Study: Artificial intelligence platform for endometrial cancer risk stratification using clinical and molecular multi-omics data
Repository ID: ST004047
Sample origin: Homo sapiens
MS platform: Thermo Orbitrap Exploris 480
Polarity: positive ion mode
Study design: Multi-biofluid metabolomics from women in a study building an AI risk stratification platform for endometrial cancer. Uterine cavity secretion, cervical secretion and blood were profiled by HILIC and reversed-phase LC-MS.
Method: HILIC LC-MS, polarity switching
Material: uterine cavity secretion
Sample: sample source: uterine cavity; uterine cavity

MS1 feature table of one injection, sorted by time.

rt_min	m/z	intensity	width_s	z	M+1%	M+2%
2.38	824.485	5.9e5	17	-	-	-
2.39	706.538	3.5e6	8	-	-	-
2.39	170.093	2.2e6	15	-	-	-
2.39	127.050	6.6e5	19	-	-	-
2.39	439.346	5.8e5	13	-	-	-
2.40	208.118	5.2e6	13	1	10	-
2.40	559.057	6.4e5	5	3	97	-
2.42	793.540	5.1e6	13	2	94	-
2.43	535.038	2.0e6	19	-	-	-
2.43	642.479	1.4e6	7	1	32	-
2.43	200.237	7.2e5	5	-	-	-
2.43	952.678	6.8e5	21	1	58	-
2.44	222.170	2.8e6	22	-	-	-
2.45	830.070	1.4e6	12	-	-	-
2.45	421.316	6.3e5	13	-	-	-
2.46	772.549	1.9e6	7	1	51	-
2.46	438.343	1.9e6	14	-	-	-
2.46	788.547	1.9e6	8	-	-	-
2.46	154.098	1.8e6	15	-	-	-
2.46	190.108	1.1e6	11	-	-	-
2.46	608.415	9.8e5	11	-	-	-
2.46	202.217	9.0e5	12	-	-	-
2.46	606.370	9.0e5	29	-	-	-
2.46	826.595	8.4e5	14	1	54	-
2.47	212.165	5.1e6	25	-	-	-
2.47	184.064	3.4e6	11	-	-	-
2.47	151.061	3.3e6	11	-	-	-
2.47	855.572	1.7e6	11	-	-	-
2.47	103.131	9.7e5	46	-	-	-
2.47	138.055	8.4e5	13	-	-	-
2.47	214.253	6.9e5	7	-	-	-
2.48	358.228	1.2e6	9	1	32	-
2.48	338.050	9.0e5	14	-	-	-
2.49	483.371	1.1e6	17	-	-	-
2.49	789.549	1.1e6	7	-	-	-
2.49	780.459	1.1e6	17	-	-	-
2.50	817.594	1.0e6	13	-	-	-
2.50	841.581	8.2e5	15	-	-	-
2.50	679.411	6.3e5	11	-	-	-
2.53	608.749	1.2e6	7	-	-	-
2.53	554.057	7.4e5	15	-	-	-
2.53	177.044	6.6e5	15	-	-	-
2.53	701.393	6.0e5	10	-	-	-
2.54	815.553	5.2e6	11	2	72	-
2.54	858.600	5.1e6	9	1	43	-
2.54	854.569	3.4e6	11	-	-	-
2.54	856.583	3.0e6	13	1	51	-
2.54	860.614	2.1e6	10	1	62	-
2.54	774.542	2.0e6	11	1	44	-
2.54	816.588	1.7e6	16	-	-	-
2.54	886.632	8.8e5	9	-	-	-
2.54	286.311	5.8e5	6	-	-	-
2.55	482.369	4.0e6	16	-	-	-
2.55	549.713	2.0e6	9	3	82	-
2.55	851.582	1.1e6	11	-	-	-
2.55	778.577	1.1e6	17	-	-	-
2.55	903.605	1.0e6	3	-	-	-
2.55	650.396	6.8e5	18	-	-	-
2.56	554.426	1.4e6	16	1	39	-
2.56	340.048	6.5e5	14	-	-	-
2.56	849.561	6.4e5	9	-	-	-
2.57	89.843	4.2e6	5	-	-	-
2.57	320.295	2.3e6	5	-	-	-
2.57	714.064	9.7e5	5	-	-	-
2.57	785.494	6.2e5	18	-	-	-
2.57	336.053	6.0e5	7	-	-	-
2.58	820.619	3.0e6	12	1	58	-
2.58	752.558	2.4e6	13	-	-	-
2.58	176.074	2.2e6	27	-	-	-
2.58	88.290	1.4e6	5	-	-	-
2.58	92.510	9.7e5	9	-	-	-
2.58	92.845	8.6e5	9	-	-	-
2.58	92.622	5.6e5	9	-	-	-
2.59	424.342	7.6e6	19	1	32	-
2.59	793.594	6.8e6	13	-	-	-
2.59	614.447	5.0e6	7	1	34	-
2.59	748.527	4.8e6	13	1	39	-
2.59	750.543	3.3e6	12	-	-	-
2.59	764.560	1.9e6	11	1	59	-
2.59	85.176	1.7e6	8	-	-	-
2.59	822.639	1.6e6	9	1	48	-
2.59	92.734	1.5e6	10	-	-	-
2.59	290.233	1.5e6	19	-	-	-
2.59	852.083	1.2e6	8	-	-	-
2.59	87.177	1.1e6	5	-	-	-
2.59	85.287	9.0e5	9	-	-	-
2.59	98.984	7.1e5	8	-	-	-
2.60	796.624	7.3e6	12	-	-	-
2.60	344.212	8.3e5	3	-	-	-
2.60	364.261	5.7e5	7	-	-	-
2.61	258.280	4.1e6	7	-	-	-
2.61	132.102	2.3e6	13	-	-	-
2.61	713.067	1.3e6	19	-	-	-
2.61	862.630	1.1e6	8	1	47	-
2.61	553.059	8.0e5	12	-	-	-
2.63	725.531	2.6e6	13	-	-	-
2.63	564.388	1.7e6	11	-	-	-
2.63	552.357	1.4e6	31	-	-	-
2.63	370.736	1.2e6	11	-	-	-
2.63	728.461	1.1e6	8	-	-	-
